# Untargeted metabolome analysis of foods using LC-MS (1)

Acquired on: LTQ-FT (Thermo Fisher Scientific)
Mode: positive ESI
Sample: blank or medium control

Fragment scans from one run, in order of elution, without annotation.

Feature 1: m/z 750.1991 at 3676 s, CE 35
major (15-100%)	286.1678 431.4070 451.2354 564.7097 624.4879 634.3206 653.3157 704.2017 705.2855 731.6137 732.2635

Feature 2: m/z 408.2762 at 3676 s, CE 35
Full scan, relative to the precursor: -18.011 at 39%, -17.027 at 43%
minor (0-15%)	208.9270 273.0743 290.1648 337.0850 357.2367
major (15-100%)	125.0349 317.6558 332.7259 366.9956 372.9645 390.2299 391.3622

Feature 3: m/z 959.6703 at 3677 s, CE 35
major (15-100%)	826.6738 941.0135

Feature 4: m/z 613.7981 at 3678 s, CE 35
minor (0-15%)	310.8350 383.3395
major (15-100%)	267.2150 269.1856 407.3348 410.1626 415.4780 566.4684 568.6564 596.1496

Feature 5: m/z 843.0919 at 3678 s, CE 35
major (15-100%)	383.1758 425.3107 551.3411 621.3607 763.1492 797.0410 806.8837 824.0961 825.7974

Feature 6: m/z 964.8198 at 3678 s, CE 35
major (15-100%)	256.3691 308.7192 659.9757

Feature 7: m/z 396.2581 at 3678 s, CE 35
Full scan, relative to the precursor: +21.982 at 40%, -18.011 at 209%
minor (0-15%)	143.1270 175.1131 177.1537 221.9439 240.1221 254.1094 278.2432 338.1461 339.3058 347.2256 361.2376 369.2373 391.2315
major (15-100%)	183.0584 315.2233 331.8460 348.0753 350.0413 355.2296 378.3355 379.2649 387.1895

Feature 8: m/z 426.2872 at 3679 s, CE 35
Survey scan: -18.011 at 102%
minor (0-15%)	180.9958 218.2773 233.0087 240.9747 266.2212 283.2997 284.8913 292.2533 313.0015 323.2063 325.1302 356.6658 357.3062 358.9868 371.8268 373.1038 385.2631 390.9123 395.4664 399.0635 409.2820 411.1864 413.0766
major (15-100%)	351.1947 369.0992 407.3716 408.4767

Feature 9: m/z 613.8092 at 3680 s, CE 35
major (15-100%)	193.0055 396.3314 427.4108 472.1533 572.2260 577.4207 595.7042 596.5113

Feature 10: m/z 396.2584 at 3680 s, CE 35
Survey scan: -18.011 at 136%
minor (0-15%)	182.8069 198.1414 215.0840 219.1832 223.2148 268.1465 285.3160 308.1942 320.1230 329.0137 336.3065 343.0203 360.9496 368.2012 377.7366 384.6807 387.1800
major (15-100%)	280.1521 378.6707

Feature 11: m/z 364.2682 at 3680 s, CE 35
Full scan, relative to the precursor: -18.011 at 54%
minor (0-15%)	300.8958
major (15-100%)	131.1627 135.1467 136.9397 147.1790 151.9477 205.9402 209.1011 251.3131 277.1638 302.2220 315.2812 328.0735 329.3324 346.1220

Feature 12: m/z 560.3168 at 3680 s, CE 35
major (15-100%)	498.0230 514.5054 529.3996

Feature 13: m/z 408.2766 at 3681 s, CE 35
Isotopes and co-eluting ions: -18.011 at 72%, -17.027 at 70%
minor (0-15%)	218.2646 232.8324 240.0239 254.2959 282.1779 323.9039 337.2197 367.2434 377.3998 379.8446
major (15-100%)	131.0373 165.1057 171.1280 236.0208 243.1230 258.8292 277.0773 340.8661 347.2355 359.2366 360.1739 373.6888 390.3396 391.2254

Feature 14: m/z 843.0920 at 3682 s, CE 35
major (15-100%)	370.3160 386.1822 565.6022 588.7992 704.0261 716.5249 754.4040 798.3059 824.5129 826.1351 830.4621

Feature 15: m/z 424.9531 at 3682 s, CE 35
minor (0-15%)	337.3120 388.8402
major (15-100%)	146.9849 284.3101 341.8495 343.2982 344.2866 383.2464 392.9727 397.4878 406.3728 416.9629

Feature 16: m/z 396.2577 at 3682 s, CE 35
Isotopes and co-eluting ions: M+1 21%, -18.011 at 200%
minor (0-15%)	127.0328 211.2540 254.0979 286.1880 299.1721 305.2329 322.2532 337.0157 338.3547 354.8076 359.9515 377.7859
major (15-100%)	347.3715 378.4178 381.2117

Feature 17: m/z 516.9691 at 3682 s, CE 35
major (15-100%)	299.1890 361.1179 394.9816 431.1270 458.3723 481.8975 499.0927

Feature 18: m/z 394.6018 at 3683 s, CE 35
minor (0-15%)	122.9826 132.9504 155.0052 157.0392 167.0314 169.0836 206.1356 227.0189 229.2525 239.2908 259.1071 264.7063 273.1062 291.0803 297.7148 335.2939 344.9291 345.7418 349.3235 352.9461 358.3517 359.1277 360.0952 363.0563 380.3015 385.3306
major (15-100%)	253.3019 376.6670 377.3054

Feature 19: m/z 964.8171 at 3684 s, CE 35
major (15-100%)	451.3745 496.4144 529.0046 746.3751 828.6082 900.9404 902.0485 910.7575 919.5593 947.6541 950.4993

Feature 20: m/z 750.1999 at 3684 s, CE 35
major (15-100%)	351.2575 690.2512 733.7881 738.5420

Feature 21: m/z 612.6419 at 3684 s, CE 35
minor (0-15%)	443.3940 484.3572 511.2432 519.3912 593.1014
major (15-100%)	198.7874 332.0229 337.8922 483.4123 527.2807 566.7676 569.5772 575.9673 577.6707 581.3901 594.9434 595.5958

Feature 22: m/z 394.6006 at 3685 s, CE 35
major (15-100%)	198.9891 220.7555 275.1246 293.0423 358.0583 359.3050 376.2983 377.3591

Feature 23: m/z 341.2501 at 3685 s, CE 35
minor (0-15%)	135.0635 151.0552 180.9798 195.1261 247.1758 253.2080 297.1976 300.8516 305.2288
major (15-100%)	323.3119

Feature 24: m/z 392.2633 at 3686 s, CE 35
minor (0-15%)	121.0878 157.1757 201.1410 207.0950 260.8046 278.7026 305.8931 307.2990 319.1879
major (15-100%)	149.0581 150.9125 154.9953 168.1393 179.0186 209.1583 343.1882 351.2079 357.0357 361.3302 383.0194

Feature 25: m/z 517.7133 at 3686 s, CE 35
minor (0-15%)	261.1624 363.1382 387.2443 435.8185 463.2460
major (15-100%)	239.1459 259.1349 275.2221 325.8405 385.4131 443.7983 460.3486 473.4892 499.4512 500.2536 509.2009

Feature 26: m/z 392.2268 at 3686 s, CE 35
minor (0-15%)	120.9587 198.8821 209.2549 278.8713 289.7975 305.9153 328.9016 346.2248 348.0861 350.2849 361.2602 362.1318 372.0075
major (15-100%)	122.9929 149.0781 149.9559 154.8692 157.0377 167.0485 173.0494 186.9844 193.1865 260.2601 261.0550 262.1741 294.3032 325.3847 342.8770 357.0308 375.3407

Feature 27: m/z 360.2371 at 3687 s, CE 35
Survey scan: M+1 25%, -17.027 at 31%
minor (0-15%)	111.1152 161.0449 168.8607 181.0075 188.1848 207.1521 211.1563 217.1183 219.1609 229.9579 231.2703 237.1291 247.1331 253.2965 268.8638 271.1383 297.3701 314.0328 317.1582 319.2137 323.2022
major (15-100%)	151.1309 170.9059 225.1795 266.2402 275.2792 289.0970 293.1305 307.1392 311.3815 324.3964 342.1343 351.6822

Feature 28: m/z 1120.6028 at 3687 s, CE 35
major (15-100%)	685.3132 777.7010 956.3955 982.7600 990.0603

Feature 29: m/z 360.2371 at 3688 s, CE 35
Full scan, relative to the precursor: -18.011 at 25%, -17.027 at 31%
minor (0-15%)	165.1679 166.9669 178.9658 179.9673 207.1263 217.1677 218.0441 221.0477 223.0371 227.1873 249.2073 253.2158 281.1945 285.9990 288.0427 310.0238 314.2513 332.7697
major (15-100%)	135.0634 151.1087 175.1754 232.0355 237.1867 245.0199 251.2716 258.3159 262.0298 267.9564 271.2032 289.1794 300.0854 307.1486 311.0575 324.9019 342.3017 343.0163

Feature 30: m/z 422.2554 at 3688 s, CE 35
minor (0-15%)	127.0311 158.9753 211.1128 235.1425 237.1300 245.2376 246.2405 257.1773 261.0005 268.7665 271.0975 275.1605 277.0358 285.3583 295.2923 341.2060 347.1889 358.2087 377.8310
major (15-100%)	182.9685 283.1820 311.3065 337.3260 351.0998 355.0840 368.3770 369.3697 371.0641 373.4428 379.2070 381.2250 387.0724 391.1353 399.0502 404.1923 405.1326

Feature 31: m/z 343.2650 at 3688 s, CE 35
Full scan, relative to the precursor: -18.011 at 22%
minor (0-15%)	198.9952 213.2369 221.2339 261.2979 279.2644
major (15-100%)	325.2426

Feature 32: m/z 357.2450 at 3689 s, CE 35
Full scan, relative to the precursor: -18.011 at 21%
minor (0-15%)	308.2546 311.2696 316.0197 321.2706
major (15-100%)	339.2950

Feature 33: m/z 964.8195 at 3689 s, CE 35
major (15-100%)	402.9929 778.2665 926.3696 946.6807 955.9929

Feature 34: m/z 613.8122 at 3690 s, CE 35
minor (0-15%)	353.3906 369.4473 374.2953 490.0943 510.8912 524.4822 533.5248 600.6832
major (15-100%)	219.2302 285.2346 410.3645 411.7244 415.3417 514.2020 553.6870 571.5849 596.2823 597.4997

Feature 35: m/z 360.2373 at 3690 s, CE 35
minor (0-15%)	121.0293 137.0065 151.0286 155.1363 174.9985 177.2153 186.9713 194.9052 207.1374 211.2662 235.2919 237.2244 247.1930 263.0991 264.1162 265.2646 275.1694 279.0347 293.0049 297.2780 311.0305 311.6644 318.8840 339.7285 343.2392
major (15-100%)	166.9389 169.1550 179.1741 223.2586 255.1237 289.0878 307.2675 314.9099 324.8638 328.8098 342.3076

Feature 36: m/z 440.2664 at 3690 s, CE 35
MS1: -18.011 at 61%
minor (0-15%)	242.1998 283.1363 354.2816 369.1661
major (15-100%)	239.1019 259.1470 274.1135 281.2547 312.0520 356.9395 383.3389 394.1279 395.1385 404.8524 410.2820 422.4597 423.4182 431.2870

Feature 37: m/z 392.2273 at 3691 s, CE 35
minor (0-15%)	154.9232 165.0639 167.9266 173.1313 189.1311 197.1830 198.8307 204.2020 210.0948 213.0312 217.1034 221.9547 252.0656 260.0962 262.1871 290.1983 300.6783 309.0508 314.1427 325.2095 329.3042
major (15-100%)	137.0958 149.0244 150.1419 179.1058 260.9229 267.3166 279.1112 279.9905 343.1514 357.0453

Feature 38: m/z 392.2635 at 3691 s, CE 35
minor (0-15%)	116.9552 122.9043 131.0020 136.9846 145.1087 146.8511 155.9539 171.0394 187.0892 195.8739 199.1750 219.2410 257.1986 261.2824 261.9600 264.2540 268.8731 321.3596 334.0884 335.3094 343.2318 356.7881 361.0094
major (15-100%)	149.0536 149.9880 157.1334 167.0204 167.9655 235.1313 280.0089 374.4594 375.3443

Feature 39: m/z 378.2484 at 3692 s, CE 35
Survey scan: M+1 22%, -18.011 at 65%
minor (0-15%)	136.8576 153.1309 169.8911 174.1760 177.0525 194.8272 274.1535 288.0711 341.9938 343.1174
major (15-100%)	118.9893 135.0905 175.0588 179.1518 183.1344 265.0632 289.1237 296.7078 302.0942 318.1141 328.9038 360.1561 361.2499

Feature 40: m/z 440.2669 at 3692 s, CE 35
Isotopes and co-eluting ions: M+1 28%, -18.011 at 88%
minor (0-15%)	145.0898 149.0462 155.0298 177.1521 182.8224 207.2355 219.1933 231.0679 243.0333 257.0619 282.2707 284.8158 351.1979 352.2134 359.2848 368.8438 377.0655 378.9429 386.4415 387.1417 392.8483 393.7921 397.3019 404.9669 412.4505 421.2921
major (15-100%)	365.1969 398.2005 404.2499 422.4303 423.3647 431.1826
